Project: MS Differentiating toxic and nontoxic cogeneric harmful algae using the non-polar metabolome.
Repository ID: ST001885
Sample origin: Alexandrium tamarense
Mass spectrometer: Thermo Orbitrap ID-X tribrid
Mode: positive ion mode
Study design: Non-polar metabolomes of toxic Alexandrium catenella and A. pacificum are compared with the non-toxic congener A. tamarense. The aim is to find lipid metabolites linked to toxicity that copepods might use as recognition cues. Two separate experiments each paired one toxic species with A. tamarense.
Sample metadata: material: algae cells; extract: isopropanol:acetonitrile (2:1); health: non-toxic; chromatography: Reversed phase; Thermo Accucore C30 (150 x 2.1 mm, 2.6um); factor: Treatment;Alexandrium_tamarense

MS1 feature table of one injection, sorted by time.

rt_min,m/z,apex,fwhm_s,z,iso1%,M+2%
2.43,266.173,6.8e5,3,-,-,-
2.43,828.526,5.4e5,6,1,54,-
2.43,626.484,5.4e5,4,-,-,-
2.43,738.552,4.7e5,4,1,48,88
2.43,835.497,4.5e5,2,1,44,-
2.43,181.122,3.9e5,2,-,-,-
2.43,880.594,3.8e5,5,1,51,-
2.43,587.413,3.6e5,2,-,-,-
2.43,744.541,3.0e5,4,-,-,-
2.44,628.195,1.9e6,3,1,31,23
2.44,565.404,1.7e6,4,1,50,-
2.44,686.542,1.5e6,3,1,45,-
2.44,244.191,8.5e5,3,-,-,-
2.44,226.180,8.3e5,3,-,-,-
2.44,173.133,8.0e5,2,-,-,-
2.44,209.154,7.4e5,3,-,-,-
2.44,956.646,6.2e5,7,1,59,-
2.44,362.303,4.5e5,3,-,-,-
2.44,221.175,4.1e5,2,-,-,-
2.44,1302.891,3.9e5,2,-,-,-
2.44,271.227,3.7e5,3,-,-,-
2.44,227.212,3.6e5,3,-,-,-
2.44,735.555,3.3e5,3,-,-,-
2.44,191.143,3.3e5,3,-,-,-
2.44,1098.831,3.2e5,3,-,-,-
2.44,730.600,3.0e5,4,-,-,-
2.44,193.159,2.9e5,3,-,-,-
2.45,918.609,2.3e6,7,1,67,18
2.45,778.502,1.6e6,3,1,52,34
2.45,364.342,1.3e6,3,1,23,-
2.45,347.316,1.3e6,3,-,-,-
2.45,369.298,7.1e5,3,-,-,-
2.45,900.598,6.1e5,2,1,61,-
2.45,829.542,5.7e5,3,-,-,-
2.45,641.381,5.5e5,3,1,47,-
2.45,793.628,5.4e5,2,-,-,-
2.45,717.545,4.8e5,3,-,-,-
2.45,732.616,4.4e5,6,1,42,-
2.45,712.589,3.6e5,4,-,-,-
2.45,771.646,3.3e5,3,-,-,-
